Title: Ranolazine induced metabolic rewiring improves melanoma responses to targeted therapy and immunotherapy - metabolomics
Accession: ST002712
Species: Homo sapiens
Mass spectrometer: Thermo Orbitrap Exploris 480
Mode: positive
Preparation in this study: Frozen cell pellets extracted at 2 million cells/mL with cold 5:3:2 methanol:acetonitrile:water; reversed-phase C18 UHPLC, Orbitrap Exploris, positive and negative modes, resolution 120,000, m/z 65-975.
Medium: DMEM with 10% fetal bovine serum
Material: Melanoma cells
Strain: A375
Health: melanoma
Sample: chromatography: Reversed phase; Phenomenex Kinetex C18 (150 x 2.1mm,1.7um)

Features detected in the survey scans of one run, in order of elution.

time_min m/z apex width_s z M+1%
3.78 206.140 1.2e5 2 - -
3.78 172.094 1.2e5 1 - -
3.78 819.517 1.2e5 1 - -
3.78 70.705 1.2e5 1 - -
3.78 796.077 1.2e5 2 - -
3.78 257.168 1.1e5 1 - -
3.78 284.910 1.1e5 1 - -
3.78 184.133 1.1e5 2 - -
3.78 86.097 9.4e4 2 - -
3.78 166.107 8.7e4 1 - -
3.78 816.554 8.3e4 1 - -
3.78 229.141 8.0e4 3 - -
3.78 785.085 8.0e4 2 2 92
3.78 774.542 7.9e4 2 1 72
3.78 764.521 7.8e4 2 - -
3.78 164.143 7.3e4 2 - -
3.78 813.620 7.2e4 3 - -
3.78 738.506 6.8e4 2 - -
3.78 714.506 5.7e4 2 - -
3.78 136.062 5.4e4 2 - -
3.78 381.131 5.2e4 1 - -
3.78 207.124 4.5e4 2 - -
3.79 121.966 4.0e5 1 - -
3.79 441.189 3.4e5 5 - -
3.79 123.964 2.6e5 1 - -
3.79 832.585 2.4e5 3 1 79
3.79 828.552 2.1e5 2 1 75
3.79 103.955 2.0e5 2 - -
3.79 719.542 1.9e5 4 - -
3.79 194.154 1.5e5 1 - -
3.79 371.316 1.4e5 2 - -
3.79 105.954 1.4e5 2 - -
3.79 298.274 1.3e5 2 - -
3.79 802.536 1.3e5 2 - -
3.79 182.190 1.0e5 2 - -
3.79 315.084 9.6e4 2 - -
3.79 189.113 9.5e4 2 - -
3.79 771.575 9.3e4 3 - -
3.79 121.064 9.0e4 13 - -
3.79 740.556 9.0e4 2 - -
3.79 186.149 8.5e4 2 - -
3.79 132.102 6.1e4 2 - -
3.79 234.097 4.6e4 3 - -
3.79 123.079 7.6e5 2 - -
3.79 156.042 5.8e5 1 - -
3.79 798.541 3.1e5 1 1 57
3.79 107.061 2.4e5 2 - -
3.79 212.201 9.9e4 1 - -
3.79 130.134 9.3e4 3 - -
3.79 723.542 7.7e4 2 - -
3.79 854.567 7.7e4 2 - -
3.79 766.572 7.6e4 2 - -
3.79 138.066 7.1e4 2 - -
3.79 84.056 6.9e4 2 - -
3.79 858.598 5.1e4 1 - -
3.79 130.098 5.0e4 2 - -
3.79 359.149 4.3e4 2 - -
3.79 756.553 7.4e5 3 1 51
3.79 806.570 5.9e5 4 1 52
3.79 111.092 5.4e5 2 - -
3.79 81.047 4.2e5 1 - -
3.79 226.216 3.1e5 1 - -
3.79 224.989 2.7e5 4 - -
3.79 200.972 2.6e5 2 - -
3.79 182.962 2.1e5 4 - -
3.79 812.617 1.5e5 3 - -
3.79 221.994 1.5e5 1 - -
3.79 824.558 1.2e5 1 - -
3.79 84.621 1.2e5 2 - -
3.79 689.559 1.1e5 2 - -
3.79 87.401 1.0e5 2 - -
3.79 228.232 9.7e4 2 - -
3.79 199.181 9.3e4 6 - -
3.79 770.606 8.5e4 2 - -
3.79 820.622 8.0e4 2 - -
3.79 816.589 7.0e4 2 - -
3.79 81.619 5.0e4 1 - -
3.80 744.554 6.9e5 4 - -
3.80 730.539 5.9e5 3 1 42
3.80 704.523 5.0e5 3 1 40
3.80 780.554 3.5e5 3 - -
3.80 774.601 3.2e5 4 1 53
3.80 84.510 3.1e5 3 - -
3.80 675.544 2.9e5 4 - -
3.80 746.570 2.7e5 4 1 49
3.80 724.528 2.7e5 4 - -
3.80 718.574 2.5e5 3 1 44
3.80 701.560 2.3e5 4 - -
3.80 751.547 2.2e5 4 - -
3.80 772.586 2.2e5 4 - -
3.80 354.932 1.9e5 1 - -
3.80 482.275 1.9e5 1 - -
3.80 742.539 1.8e5 3 1 56
3.80 810.601 1.6e5 4 - -
3.80 716.523 1.3e5 4 - -
3.80 745.593 1.1e5 2 - -
3.80 240.232 1.0e5 1 - -
3.80 692.559 9.0e4 2 - -
3.80 297.242 8.1e4 3 - -
3.80 718.539 5.5e5 4 - -
